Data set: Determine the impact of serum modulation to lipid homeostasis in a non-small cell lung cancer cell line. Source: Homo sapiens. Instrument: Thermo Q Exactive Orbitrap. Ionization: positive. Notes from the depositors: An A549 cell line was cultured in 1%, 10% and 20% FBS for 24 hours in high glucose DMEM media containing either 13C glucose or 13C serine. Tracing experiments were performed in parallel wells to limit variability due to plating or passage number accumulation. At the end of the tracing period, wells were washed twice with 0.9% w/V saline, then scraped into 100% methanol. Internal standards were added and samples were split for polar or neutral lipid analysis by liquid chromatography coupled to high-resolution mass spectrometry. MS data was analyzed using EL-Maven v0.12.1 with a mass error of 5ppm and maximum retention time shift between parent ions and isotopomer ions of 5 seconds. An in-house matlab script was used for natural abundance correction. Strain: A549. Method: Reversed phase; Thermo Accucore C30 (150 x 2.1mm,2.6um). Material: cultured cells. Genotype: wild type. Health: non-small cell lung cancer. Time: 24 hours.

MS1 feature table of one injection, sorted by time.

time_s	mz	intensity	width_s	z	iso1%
1240	588.565	1.1e5	3	-	-
1241	577.566	3.2e5	21	-	-
1241	636.657	2.4e5	5	-	-
1241	619.651	1.6e5	5	-	-
1241	700.730	1.2e5	4	-	-
1241	654.667	6.8e5	6	-	-
1241	676.649	2.7e5	5	-	-
1241	693.628	2.0e5	5	1	44
1242	630.619	8.4e5	5	1	39
1242	654.650	3.3e5	6	-	-
1242	658.662	2.6e5	6	1	44
1242	636.639	1.2e5	5	-	-
1242	670.611	7.5e5	6	1	43
1242	652.643	6.2e5	6	1	38
1242	656.657	2.4e5	4	1	49
1242	660.669	2.2e5	6	1	30
1242	634.632	2.0e5	6	-	-
1242	826.668	1.4e5	26	-	-
1243	674.624	2.3e5	6	1	43
1243	638.646	1.0e5	4	-	-
1244	800.653	3.2e5	22	1	39
1244	828.649	1.7e5	11	1	57
1244	563.534	1.6e5	93	-	-
1244	578.570	1.4e5	18	-	-
1245	940.855	1.3e5	6	1	63
1245	945.809	1.3e5	6	1	60
1247	952.775	4.3e5	6	2	143
1248	834.680	1.6e5	6	1	42
1248	876.684	1.0e5	18	-	-
1248	952.274	2.3e5	6	-	-
1248	604.603	1.6e5	6	1	49
1249	812.699	4.2e5	6	-	-
1249	622.614	4.1e5	7	1	46
1250	845.730	2.0e5	11	1	51
1250	804.640	1.5e5	17	1	70
1252	503.493	2.3e5	26	-	-
1252	804.702	1.5e5	11	-	-
1252	847.736	1.3e5	11	-	-
1253	878.721	1.8e5	13	-	-
1253	863.698	1.8e5	11	1	60
